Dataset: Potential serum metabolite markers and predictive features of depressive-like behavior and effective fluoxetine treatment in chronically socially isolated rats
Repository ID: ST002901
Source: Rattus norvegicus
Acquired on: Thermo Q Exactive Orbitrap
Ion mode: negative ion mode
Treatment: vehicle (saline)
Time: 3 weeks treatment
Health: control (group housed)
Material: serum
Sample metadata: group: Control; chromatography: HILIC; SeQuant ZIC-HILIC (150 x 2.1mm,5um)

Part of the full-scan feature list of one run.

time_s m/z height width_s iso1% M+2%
26 61.9882 1.6e6 31 - -
44 244.9083 1.1e6 10 - -
51 279.1635 6.8e7 14 - -
51 265.1478 5.1e7 13 - -
51 293.1791 4.5e7 13 15 -
51 309.1739 9.5e6 10 - -
51 321.2102 5.3e6 10 - -
51 337.2051 3.0e6 13 - -
51 267.1435 2.2e6 10 - -
51 367.2155 2.1e6 10 - -
51 381.2312 1.4e6 10 - -
51 96.9597 6.4e5 20 - -
54 230.9972 7.4e7 10 - -
54 151.0411 1.2e7 13 - -
54 397.2263 2.7e6 17 - -
54 353.2001 2.0e6 10 - -
58 201.0235 5.4e7 13 - -
58 325.1843 6.6e6 13 - -
58 311.1687 5.1e6 10 - -
58 339.1998 2.1e6 10 - -
58 217.0180 1.6e6 10 - -
61 453.2861 1.2e7 13 26 -
61 129.0571 1.0e7 10 - -
61 187.0985 9.7e6 10 - -
61 279.1239 7.3e6 13 - -
61 112.9870 3.7e6 10 - -
61 181.0880 2.5e6 20 - -
61 131.0727 2.2e6 13 - -
61 199.0079 1.8e6 13 - -
61 297.1529 1.6e6 10 - -
61 335.2229 1.6e6 13 - -
61 165.0567 1.4e6 23 - -
61 351.2178 1.3e6 13 20 -
61 144.0467 1.2e6 10 - -
61 245.0127 8.7e5 10 - -
61 132.8691 7.4e5 17 - -
61 137.0984 5.8e5 23 - -
61 159.1038 5.8e5 13 - -
64 89.0250 1.1e7 17 - -
64 61.9882 2.3e6 23 - -
64 149.9956 2.1e6 20 - -
64 197.8086 1.7e6 13 - -
64 195.8116 1.4e6 17 - -
64 91.0043 9.5e5 13 - -
71 185.1192 2.5e6 10 11 -
71 311.2229 8.4e5 14 - -
71 141.1298 5.6e5 14 - -
74 335.2231 1.5e6 14 21 -
74 187.1348 1.3e6 14 - -
74 181.0880 6.3e5 10 - -
78 159.1038 6.4e5 14 - -
81 187.0985 5.8e6 10 - -
81 61.9883 3.0e6 14 - -
81 437.2910 1.7e6 10 27 -
81 201.1140 8.5e5 14 - -
81 391.2856 6.6e5 14 - -
85 129.0571 2.4e7 10 7 -
85 117.0572 6.3e6 14 - -
85 137.0256 5.2e6 14 - -
85 165.0566 4.2e6 14 10 -
85 145.0518 2.4e6 14 - -
85 131.0726 2.3e6 14 - -
85 158.0833 1.5e6 14 - -
85 71.0139 1.0e6 14 - -
85 104.0446 6.4e5 17 - -
88 279.1634 9.1e6 13 13 1
88 173.0827 3.8e6 16 - -
88 323.1897 1.3e6 10 - -
88 161.0463 1.3e6 16 - -
88 129.0207 1.2e6 13 - -
88 337.2054 7.0e5 10 - -
88 367.2151 6.3e5 10 - -
91 230.9972 3.9e8 10 - -
91 151.0411 6.5e7 10 9 -
91 178.0518 4.8e7 10 - -
91 265.1478 1.4e7 10 - -
91 217.0179 8.9e6 10 - -
91 90.0282 3.2e6 13 - -
91 159.0673 9.6e5 13 - -
95 89.0250 8.9e8 16 0 1
95 201.0234 1.0e8 13 - -
95 112.9869 3.7e7 13 - -
95 497.3119 4.1e6 13 - -
95 453.2856 3.3e6 10 22 -
95 121.0671 3.2e6 20 - -
95 189.0777 2.6e6 13 - -
95 407.2800 2.3e6 20 - -
95 311.1687 1.4e6 13 - -
95 245.0124 1.3e6 13 - -
95 79.9567 8.8e5 10 - -
95 116.9085 7.9e5 13 - -
95 135.0312 7.4e5 13 - -
98 239.9975 1.4e7 10 - -
98 131.0362 7.3e6 10 - -
98 147.0674 6.5e6 13 6 -
98 115.0414 4.6e6 13 4 -
98 175.0620 2.4e6 10 - -
98 89.0281 2.2e6 16 - -
98 87.0093 1.7e6 13 - -
98 187.0426 1.2e6 23 - -
98 89.0290 1.0e6 13 - -
98 118.9054 7.2e5 9 - -
101 329.0270 3.9e6 13 - -
104 204.0670 2.2e6 16 - -
104 225.0443 1.0e6 13 - -
108 218.1038 2.3e7 13 - -
108 133.0518 5.9e6 16 6 -
108 173.9874 4.5e6 10 - -
108 129.0206 2.7e6 13 7 -
108 204.9817 8.9e5 20 - -
111 333.0074 2.7e6 13 17 -
111 188.0935 6.6e5 10 - -
114 321.0436 4.0e6 13 14 5
114 231.0777 1.2e6 10 - -
117 287.0883 2.5e6 13 11 -
117 277.0595 2.0e6 13 - -
117 241.0832 1.6e6 20 - -
117 73.0296 1.2e6 13 - -
117 160.0414 6.7e5 13 - -
121 61.9883 1.3e6 23 - -
124 89.0251 8.3e7 19 - -
124 117.0207 3.6e7 13 4 1
130 75.0090 1.0e6 19 2 -
133 90.0284 2.6e6 19 - -
133 116.0367 1.3e6 13 4 -
133 157.9019 6.8e5 13 - -
137 211.0288 1.2e7 10 6 4
137 298.9786 7.8e6 13 13 35
137 242.9969 2.6e6 13 9 4
137 178.8813 1.5e6 23 2 38
140 161.0466 3.2e6 13 6 5
143 181.0515 5.3e6 13 9 -
143 222.0810 1.0e6 10 - -
143 135.0464 5.8e5 10 - -
147 89.0250 6.1e7 30 - -
147 217.0179 8.8e5 17 7 -
147 251.0595 6.2e5 13 9 4
150 188.0030 4.4e6 13 6 4
150 87.0093 2.1e6 13 8 -
153 160.0625 1.7e6 14 6 -
153 635.4530 6.2e5 14 39 -
157 89.0250 5.7e7 43 - -
157 607.4214 2.7e6 13 36 9
157 115.0049 1.4e6 20 5 -
157 233.0127 1.3e6 27 8 4
157 142.0519 6.0e5 23 6 -
160 273.0727 8.5e5 13 - -
160 227.0677 7.3e5 13 - -
160 263.0438 5.8e5 13 - -
163 579.3905 7.9e6 13 35 7
163 204.9816 1.1e6 13 6 -
167 87.0093 5.6e6 20 - -
167 165.0235 1.6e6 16 5 4
167 133.0518 1.3e6 23 5 -
170 551.3585 2.7e6 13 30 6
170 61.9882 2.5e6 20 - -
170 217.0179 1.1e6 13 9 4
173 134.0503 8.5e5 13 - -
177 128.0366 4.0e7 20 0 1
177 273.0074 2.0e7 13 10 4
177 242.9969 5.3e6 13 9 3
177 182.0467 2.7e6 16 8 -
177 129.0399 2.2e6 20 2 -
177 257.0780 2.1e6 13 8 -
177 82.9545 1.8e6 13 - -
177 193.0511 1.5e6 13 10 -
177 226.0183 1.3e6 13 12 5
177 464.3013 7.8e5 13 32 -
177 119.0515 7.2e5 13 8 -
177 138.0571 5.8e5 13 7 -
180 239.9975 4.5e6 13 9 4
180 160.0447 2.1e6 16 - -
180 160.0414 1.5e6 13 - -
180 514.0114 1.1e6 13 23 -
180 215.1043 1.0e6 16 12 -
180 268.9971 8.4e5 13 - -
180 161.0466 8.1e5 16 7 55
180 179.0027 6.5e5 13 - -
183 315.0478 1.8e6 13 12 8
186 87.0093 2.0e6 32 - -
193 245.0126 4.0e6 19 10 5
196 110.9771 2.4e6 19 - -
196 255.0624 1.6e6 26 - -
199 382.9745 2.0e6 13 - -
202 316.7388 7.9e5 13 - -
206 126.9063 5.2e7 16 - -
206 61.9882 8.5e6 26 - -
206 187.0425 1.3e6 13 - -
206 171.0420 7.1e5 13 - -
206 217.0527 5.8e5 13 - -
209 261.0072 2.1e7 13 8 5
209 128.0366 1.8e7 13 6 -
209 246.9918 1.6e7 13 8 4
209 297.0978 4.5e6 22 15 -
209 226.0183 3.6e6 13 11 -
209 333.0072 3.1e6 13 15 -
209 229.0388 2.5e6 13 - -
209 621.4008 1.8e6 13 42 9
209 160.0447 1.3e6 13 - -
209 117.0207 8.9e5 13 6 -
209 225.0883 8.7e5 16 - -
209 126.9371 8.4e5 13 - -
209 161.0464 8.2e5 16 7 29
209 181.0515 7.9e5 13 - -
209 103.0047 7.6e5 19 - -
209 197.0323 7.2e5 10 - -
212 216.9816 3.5e8 13 7 4
212 89.0250 9.9e7 16 3 1
212 119.0362 3.7e7 16 5 1
212 87.0093 2.0e7 13 3 1
212 137.0255 1.9e7 13 0 1
212 275.0230 1.1e7 16 11 4
212 61.9882 8.3e6 16 - -
212 172.9921 2.6e6 13 6 4
212 167.0358 2.4e6 13 9 -
212 138.0289 1.8e6 16 8 4
212 273.0073 1.7e6 16 11 8
212 129.0570 1.6e6 16 8 -
212 133.0518 1.6e6 16 4 6
212 115.0050 1.2e6 16 - -
212 93.0355 1.1e6 16 - -
212 325.0927 1.1e6 13 - -
212 361.0530 8.4e5 13 - -
212 132.8690 7.9e5 33 - -
212 91.0043 7.1e5 32 - -
212 323.0591 6.7e5 16 - -
212 103.0411 6.7e5 23 - -
212 128.9343 6.5e5 16 - -
212 199.0731 6.3e5 10 - -
212 96.9610 5.9e5 13 - -
212 230.9971 5.6e5 16 - -
212 115.0414 5.5e5 16 - -
215 194.0464 5.1e7 13 10 1
215 189.0412 5.0e7 13 8 1
215 242.0131 1.5e7 13 9 4
215 150.0570 2.3e6 13 7 -
215 389.0990 2.3e6 10 - -
215 100.0050 1.0e6 13 - -
215 129.0206 9.5e5 13 - -
215 174.0177 8.2e5 13 - -
215 162.0570 6.3e5 13 - -
225 128.0366 5.7e5 13 - -
228 146.0470 5.5e6 13 6 -
228 188.0572 1.8e6 17 6 -
235 61.9882 9.0e6 13 0 2
235 354.2247 3.1e6 13 - -
238 89.0250 3.1e7 30 3 -
238 61.9882 1.4e7 20 0 1
238 187.0427 1.0e6 43 9 -
238 247.0631 8.8e5 23 8 2
238 217.0528 8.5e5 39 7 -
238 146.9671 6.9e5 16 - -
241 61.9882 1.8e7 16 0 1
241 194.0498 6.6e5 20 - -
241 239.9975 5.6e5 16 10 4
251 89.0250 2.6e7 26 4 -
255 258.9917 2.5e6 20 9 4
255 147.0310 1.6e6 43 6 1
258 89.0250 2.5e7 13 4 -
258 498.2892 1.7e6 26 28 4
265 216.9815 1.5e6 20 6 4
268 327.0720 1.4e6 17 14 2
275 540.0814 8.6e5 17 26 -
278 212.0029 6.3e7 20 9 4
278 149.9955 1.0e6 254 - -
278 291.9590 7.8e5 20 7 9
281 425.0119 2.8e6 20 16 8
281 672.0749 1.6e6 20 29 17
284 231.9923 1.0e6 20 9 4
288 563.0547 6.4e5 13 26 8
294 174.0416 1.7e6 20 6 1
304 254.9819 1.4e7 23 7 4
304 241.0470 7.5e5 27 9 -
311 187.0732 1.9e6 20 7 1
311 281.0545 1.3e6 17 10 33
311 245.0781 1.1e6 13 9 -
311 291.0834 9.4e5 13 11 -
314 61.9882 1.5e6 50 - -
318 185.0133 7.2e5 20 5 4
328 227.9977 1.1e6 20 8 4
331 243.0624 8.0e6 17 10 1
331 279.0389 5.7e6 17 10 31
331 289.0678 3.7e6 17 11 2
331 222.9923 3.4e6 17 7 4
331 306.0579 2.1e6 20 10 2
331 333.0940 9.2e5 17 13 2
331 467.0611 7.6e5 14 17 -
338 230.9971 6.6e5 20 8 4
338 484.0666 5.6e5 17 21 -
342 239.9976 5.9e6 20 10 4
342 180.0345 1.4e6 20 5 5
348 514.2840 7.8e5 17 29 -
351 326.1246 1.5e6 20 16 2
355 89.0250 3.0e7 64 - -
358 145.0783 2.6e6 13 9 -
358 512.2684 2.4e6 16 28 -
358 87.0094 1.2e6 60 - -
361 217.0834 2.2e6 16 8 1
361 473.1451 1.1e6 13 28 -
368 292.1402 3.8e6 23 12 2
368 234.0080 8.2e5 13 - -
368 172.0989 5.8e5 20 9 -
371 355.1358 1.0e6 23 13 3
375 232.9764 1.4e6 17 7 4
378 89.0250 3.1e7 40 - -
378 87.0094 1.2e6 27 - -
378 349.1138 7.6e5 14 14 -
385 188.9871 2.3e6 13 6 4
391 149.0466 4.4e6 13 5 -
391 514.2841 2.4e6 13 27 4
391 236.0487 8.6e5 16 15 32
395 417.1194 5.7e6 13 22 4
395 433.1139 5.5e5 13 22 -
398 209.0673 1.8e7 13 7 1
398 199.0386 1.0e7 13 7 32
398 61.9882 3.9e6 20 - -
398 105.0205 2.0e6 120 4 1
398 175.0256 1.8e6 66 6 -
398 226.0574 1.4e6 13 6 2
398 218.9973 1.4e6 10 - -
398 90.0284 1.1e6 13 - -
398 253.0930 1.0e6 13 10 -
398 213.9766 6.8e5 13 18 -
398 289.0387 6.8e5 13 - -
398 133.0155 5.9e5 36 5 -
398 512.2682 5.6e5 13 27 -
404 216.0993 6.7e5 13 9 -
414 140.9875 1.2e6 17 - -
414 338.0881 8.9e5 23 17 3
414 278.1243 6.6e5 17 11 -
414 750.5447 5.6e5 13 48 -
418 89.0250 3.3e7 23 - -
418 885.5504 2.8e6 13 51 17
418 514.2840 2.4e6 13 29 3
421 213.9766 4.1e6 13 16 -
421 857.5191 1.6e6 13 49 23
421 173.9983 5.5e5 13 12 -
424 91.0043 7.1e5 83 - -
428 833.5188 9.3e5 13 48 26
428 240.0186 8.3e5 13 - -
431 89.0250 3.1e7 17 - -
438 94.9816 7.2e5 13 - -
441 112.9870 6.0e5 30 2 -
448 166.0188 6.2e6 13 4 4
448 171.0784 6.8e5 20 6 3
451 457.2359 1.3e6 20 27 2
454 205.9790 9.5e6 13 17 -
454 412.9642 1.2e6 13 16 8
454 166.0009 8.9e5 13 16 -
454 206.9768 8.3e5 13 20 -
454 250.7388 6.5e5 20 - -
457 331.6549 8.5e5 20 - -
457 230.9875 8.4e5 10 - -
457 329.6571 8.1e5 10 - -
457 232.9855 7.4e5 10 - -
457 433.2358 6.3e5 23 22 -
457 197.0672 5.7e5 13 - -
464 89.0250 4.3e7 40 3 -
464 80.9172 4.2e7 10 - -
464 294.6884 6.4e6 17 5 99
464 177.8703 3.8e6 10 - -
464 375.6046 3.5e6 17 - -
464 160.8439 3.4e6 13 - -
464 373.6067 2.5e6 17 - -
464 377.6025 2.3e6 17 - -
464 298.6842 2.3e6 17 - -
464 292.6904 2.2e6 17 10 -
464 175.8723 1.9e6 10 - -
464 179.8683 1.8e6 10 - -
464 162.8419 1.7e6 13 - -
464 158.8460 1.6e6 10 - -
464 222.7652 1.3e6 23 - -
464 91.0043 9.5e5 33 - -
464 224.7632 9.3e5 23 - -
464 300.0086 8.5e5 13 12 90
464 371.6090 6.5e5 17 - -
464 261.0072 6.3e5 10 - -
464 92.0351 5.5e5 26 - -
467 112.9870 5.9e5 20 - -
471 464.3146 2.2e6 10 23 -
471 462.2990 2.1e6 10 25 -
474 89.0251 4.0e7 10 - -
474 304.0131 7.3e5 17 11 -
474 151.0622 6.1e5 10 4 -
474 197.0673 5.6e5 10 - -
477 124.9926 1.2e7 13 2 -
477 500.2783 4.6e6 13 26 -
477 283.0684 1.3e6 13 - -
477 524.2779 7.5e5 13 - -
477 112.9870 6.4e5 20 - -
477 152.0033 6.0e5 13 - -
481 480.3098 1.4e7 13 25 4
481 478.2940 4.4e6 13 25 -
481 336.0725 2.6e6 13 16 -
481 619.2890 1.9e6 13 32 -
484 452.2785 1.2e7 13 22 3
484 243.0623 6.6e6 10 10 -
484 599.3202 5.0e6 10 29 6
484 476.2781 4.9e6 13 23 -
484 283.0781 9.5e5 13 - -
